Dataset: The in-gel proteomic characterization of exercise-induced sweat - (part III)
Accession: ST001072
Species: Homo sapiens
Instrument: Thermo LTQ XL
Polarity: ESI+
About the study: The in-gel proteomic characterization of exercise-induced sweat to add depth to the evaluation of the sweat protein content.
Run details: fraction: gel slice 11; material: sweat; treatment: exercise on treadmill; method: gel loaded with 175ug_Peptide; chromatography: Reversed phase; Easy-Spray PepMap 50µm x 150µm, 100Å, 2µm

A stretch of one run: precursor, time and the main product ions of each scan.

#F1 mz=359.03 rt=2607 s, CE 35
341.07 100
340.43 40
342.15 14
339.11 11
358.94 10
315.14 8
331.15 8
312.88 6
265.01 6
270.03 5

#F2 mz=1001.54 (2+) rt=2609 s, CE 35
982.65 100
983.59 98
944.31 96
932.57 66
1045.50 59
986.52 50
887.02 46
1187.76 42
1301.00 38
956.94 36

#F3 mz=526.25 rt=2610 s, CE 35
508.10 100
509.00 42
507.25 34
489.78 19
467.08 19
413.26 19
498.13 16
482.23 15
505.76 14
483.14 13

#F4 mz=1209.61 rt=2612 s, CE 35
1191.60 100
1192.66 30
1165.56 29
1173.33 16
1177.55 13
1147.42 11
1181.18 10
1163.78 9
1174.57 8
1149.26 7

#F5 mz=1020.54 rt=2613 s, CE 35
1002.98 100
1002.29 74
1003.72 61
1001.60 57
989.49 48
942.49 40
990.35 39
974.80 33
992.85 32
941.69 31

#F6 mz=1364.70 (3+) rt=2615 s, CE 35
1762.37 100
1631.17 72
1517.53 67
1280.99 66
1630.44 62
1065.21 55
1460.29 53
1753.64 43
1516.84 42
1488.49 38

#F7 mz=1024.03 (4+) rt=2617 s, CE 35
1175.41 100
1132.48 99
1283.05 85
1088.80 80
1245.55 71
570.38 65
1252.20 65
811.52 65
1280.65 61
1283.69 54

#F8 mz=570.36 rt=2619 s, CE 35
552.11 100
325.13 49
424.23 42
553.15 27
396.32 24
476.99 18
360.20 16
551.11 15
534.04 13
407.35 13

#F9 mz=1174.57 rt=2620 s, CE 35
1156.56 100
1146.81 3
929.43 3
1138.65 2
1137.86 2
1051.97 2

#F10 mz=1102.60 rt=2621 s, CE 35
987.69 100
1083.96 86
1085.76 70
1084.87 59
857.51 42
839.43 42
759.74 41
938.43 40
559.31 40
544.23 36

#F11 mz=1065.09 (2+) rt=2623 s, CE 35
1046.34 100
1559.83 87
951.04 86
1047.08 78
1047.81 74
836.95 54
1201.72 49
1439.74 48
570.44 47
1028.93 43

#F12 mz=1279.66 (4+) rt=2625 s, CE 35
1428.70 100
1051.77 84
1430.82 64
827.55 64
1352.72 55
1195.53 54
1422.72 37
1576.94 34
828.71 33
1176.84 32

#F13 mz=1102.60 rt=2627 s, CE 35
1085.72 100
759.46 98
857.27 88
987.68 78
1083.92 75
710.41 61
1084.69 56
728.42 56
956.58 55
1066.39 52

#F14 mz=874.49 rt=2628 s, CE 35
855.96 100
759.52 65
611.36 30
629.25 26
856.73 24
857.40 22
855.10 21
838.10 19
760.15 17
710.40 14

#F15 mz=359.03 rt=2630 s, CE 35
341.10 100
340.41 29
331.16 11
342.15 9
315.20 8
338.94 7
359.13 7
270.07 7
318.14 6
323.06 5

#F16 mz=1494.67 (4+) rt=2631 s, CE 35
1476.72 100
1686.11 73
1477.77 53
1451.28 50
1676.56 48
1457.79 48
1470.43 42
1426.71 38
1940.76 32
1464.66 32

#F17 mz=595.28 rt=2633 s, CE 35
577.23 100
578.29 22
567.25 21
576.42 16
559.02 15
575.03 11
560.28 11
551.21 10
549.40 9
480.94 8

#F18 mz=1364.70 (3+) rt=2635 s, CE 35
1517.11 100
1630.62 96
1065.41 85
1281.00 75
1762.26 74
1602.51 40
1963.91 40
1785.68 38
1964.79 36
1698.03 36

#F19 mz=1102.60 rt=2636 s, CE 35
759.51 100
987.71 88
1083.86 81
1084.74 74
1085.70 68
857.25 63
559.40 41
657.26 40
839.44 36
526.26 33

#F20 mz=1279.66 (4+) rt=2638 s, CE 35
1051.96 100
1428.70 83
1352.97 62
1532.26 49
1149.49 45
1577.32 45
1163.37 43
1576.34 40
827.47 40
1409.49 37

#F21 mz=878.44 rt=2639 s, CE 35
860.43 100
861.39 59
850.45 47
765.54 33
859.48 31
763.77 23
833.35 19
841.74 15
843.55 12
858.63 11

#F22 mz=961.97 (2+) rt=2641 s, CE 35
944.30 100
945.04 53
905.64 36
943.29 25
939.27 23
888.57 22
848.04 20
945.70 20
847.26 19
926.31 19

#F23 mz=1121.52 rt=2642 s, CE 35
1103.67 100
1102.94 54
1104.56 54
1086.39 17
425.24 14
1092.61 14
1091.47 12
679.27 12
1085.34 11
1056.52 10

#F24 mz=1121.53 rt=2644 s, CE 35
1103.57 100
1104.68 42
1102.51 27
1085.55 20
425.36 19
1091.63 18
1086.42 14
1056.51 8
1090.33 8
1075.10 7

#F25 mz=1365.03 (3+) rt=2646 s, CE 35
1065.44 100
1631.07 97
1517.07 72
1460.08 57
1762.12 55
1630.39 49
1210.24 40
1762.91 38
1280.93 36
1488.65 30

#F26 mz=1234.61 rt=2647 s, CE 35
1216.63 100
1217.67 26
1215.55 20
1169.62 20
1170.93 18
1199.16 17
1204.68 15
425.34 12
1159.98 12
1120.31 10

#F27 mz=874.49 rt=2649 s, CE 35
855.86 100
856.71 79
759.87 48
854.96 34
611.28 31
827.77 26
854.07 23
814.44 22
835.67 20
837.53 19

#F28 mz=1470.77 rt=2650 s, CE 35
1102.69 100
1453.79 81
1452.77 78
1426.55 19
1446.78 17
1413.98 16
1324.26 14
1429.51 13
1448.16 12
1279.41 11

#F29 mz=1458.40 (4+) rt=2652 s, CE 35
1439.81 100
1425.83 97
996.40 95
1440.82 70
1393.74 68
1329.80 65
1312.27 55
1429.85 53
1435.12 52
728.36 42

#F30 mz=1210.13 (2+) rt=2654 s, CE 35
1192.90 100
1144.34 56
1135.20 55
1191.74 45
1905.03 37
1135.96 35
1126.46 27
958.57 21
1184.17 20
1818.94 19

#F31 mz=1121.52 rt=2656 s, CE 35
1103.64 100
1102.63 39
1104.61 24
425.27 16
1007.53 14
1085.73 10
1092.57 8
1086.69 8
1073.84 8
1093.80 7

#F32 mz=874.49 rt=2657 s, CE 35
856.36 100
759.58 67
855.57 58
838.03 45
827.73 39
857.28 38
629.47 33
611.26 30
814.98 28
780.22 23

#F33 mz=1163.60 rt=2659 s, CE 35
1145.63 100
1144.81 66
1017.54 25
702.21 23
1035.60 22
609.35 18
795.52 17
1131.50 17
930.49 15
1099.75 12

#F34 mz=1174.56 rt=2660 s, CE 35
1156.58 100
1155.91 24
1147.22 15
1157.81 11
1151.64 7
1138.57 7
1144.98 6
1059.83 6
1129.89 5
952.58 5

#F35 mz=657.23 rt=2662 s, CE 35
639.04 100
620.98 19
542.94 18
563.10 12
597.97 11
638.03 10
611.10 9
636.99 9
613.09 8
520.91 7

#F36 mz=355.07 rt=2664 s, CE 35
267.02 100
337.00 42
284.96 12
336.11 9
310.97 6
240.12 5
319.05 4
339.04 4
239.14 4
284.28 3

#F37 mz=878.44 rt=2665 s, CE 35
860.56 100
861.46 98
850.45 69
859.58 60
765.25 47
813.47 35
841.91 26
843.02 20
763.94 18
833.51 14

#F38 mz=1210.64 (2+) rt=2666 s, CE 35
1192.76 100
1191.68 40
1165.61 31
1166.57 26
1135.51 18
1886.92 17
1117.92 15
1818.95 14
1177.73 14
1175.58 13

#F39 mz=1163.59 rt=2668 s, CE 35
1145.57 100
609.39 40
555.34 24
1017.68 22
1144.36 21
1135.73 20
930.25 20
702.48 19
783.35 17
999.51 15

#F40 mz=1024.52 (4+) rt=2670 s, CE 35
1005.89 100
1006.82 43
1176.03 36
1316.62 34
1004.85 30
1132.62 28
1281.30 26
905.59 26
987.15 24
966.25 23

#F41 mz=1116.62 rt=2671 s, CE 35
1098.38 100
1100.61 71
1062.61 49
1094.62 42
1099.22 39
1001.50 39
1086.31 34
1090.08 31
1103.92 30
992.63 27

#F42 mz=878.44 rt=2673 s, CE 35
861.47 100
860.58 81
850.35 57
765.29 55
859.95 38
843.48 19
763.44 17
761.37 17
779.42 16
813.46 14

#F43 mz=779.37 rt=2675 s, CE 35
761.70 100
760.88 100
762.51 97
751.30 53
664.35 51
666.37 49
551.35 39
480.22 33
734.58 25
647.38 20

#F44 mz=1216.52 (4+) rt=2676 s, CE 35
1198.89 100
1198.09 55
1457.72 47
1189.32 42
1183.59 41
1102.18 32
1491.85 31
1358.37 29
1353.47 27
1193.00 25

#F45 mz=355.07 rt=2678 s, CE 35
266.96 100
337.08 31
336.29 15
284.82 12
338.01 5
313.99 5
355.01 4
240.20 4
335.09 4
311.01 3

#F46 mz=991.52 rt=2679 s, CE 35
974.56 100
973.65 62
975.59 33
878.59 25
963.65 23
955.75 14
879.50 14
946.48 13
877.82 13
863.00 12

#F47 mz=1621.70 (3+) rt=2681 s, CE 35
977.00 100
1603.32 94
1548.05 90
1939.95 82
1268.74 60
1577.67 59
667.05 57
1594.73 55
1867.99 35
1025.95 35

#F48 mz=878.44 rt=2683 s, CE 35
860.38 100
861.48 86
765.61 44
850.62 35
763.66 20
859.35 19
833.51 18
764.71 15
813.37 14
761.60 14

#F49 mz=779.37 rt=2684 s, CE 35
761.40 100
762.44 90
760.54 52
664.38 40
751.59 37
666.43 33
551.26 31
480.31 19
744.49 16
742.83 16

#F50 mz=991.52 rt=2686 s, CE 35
974.65 100
973.77 77
878.51 37
975.64 35
879.52 30
963.48 30
863.69 16
964.56 15
957.25 14
877.77 12

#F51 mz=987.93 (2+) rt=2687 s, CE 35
671.44 100
1107.60 52
969.67 42
921.57 38
662.68 19
735.48 14
628.02 13
968.88 13
1108.60 12
728.83 11

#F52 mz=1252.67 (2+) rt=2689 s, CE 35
1233.87 100
1234.80 70
1235.65 41
1230.48 32
1934.04 30
1124.63 24
1439.55 23
1232.15 23
1398.91 22
1544.69 22

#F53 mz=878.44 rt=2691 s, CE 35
860.64 100
861.50 92
850.63 64
765.41 62
859.85 29
843.36 22
833.48 19
761.35 15
664.40 15
779.36 14

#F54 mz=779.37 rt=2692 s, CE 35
761.64 100
762.47 95
664.39 56
551.30 43
751.39 43
666.48 40
480.42 30
760.88 26
744.31 26
734.43 21

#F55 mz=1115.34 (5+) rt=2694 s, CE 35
1099.65 100
1103.47 59
1257.23 24
1228.85 23
964.53 21
1175.65 19
1056.40 19
1285.91 17
1200.22 17
1344.05 17

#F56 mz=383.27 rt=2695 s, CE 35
355.22 100
269.95 91
365.05 80
237.11 36
354.59 14
366.00 13
338.12 11
339.06 9
209.17 9
284.19 8

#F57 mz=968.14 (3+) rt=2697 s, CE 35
1269.91 100
1313.13 38
1313.82 27
950.03 10
947.81 8
953.29 8
949.12 8
869.95 7
950.72 6
946.01 5

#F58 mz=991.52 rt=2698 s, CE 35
974.48 100
973.60 93
878.54 77
963.55 68
972.73 31
892.50 23
877.77 20
946.64 16
945.95 15
956.62 15

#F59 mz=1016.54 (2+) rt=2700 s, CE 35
984.74 100
976.08 13
959.11 10
812.79 9
927.23 8
844.75 7
932.59 6
1201.79 5
1045.66 5
758.56 3

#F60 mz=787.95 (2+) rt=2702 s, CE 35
756.25 100
932.58 3
747.55 3
742.46 3
1045.60 2
758.53 2
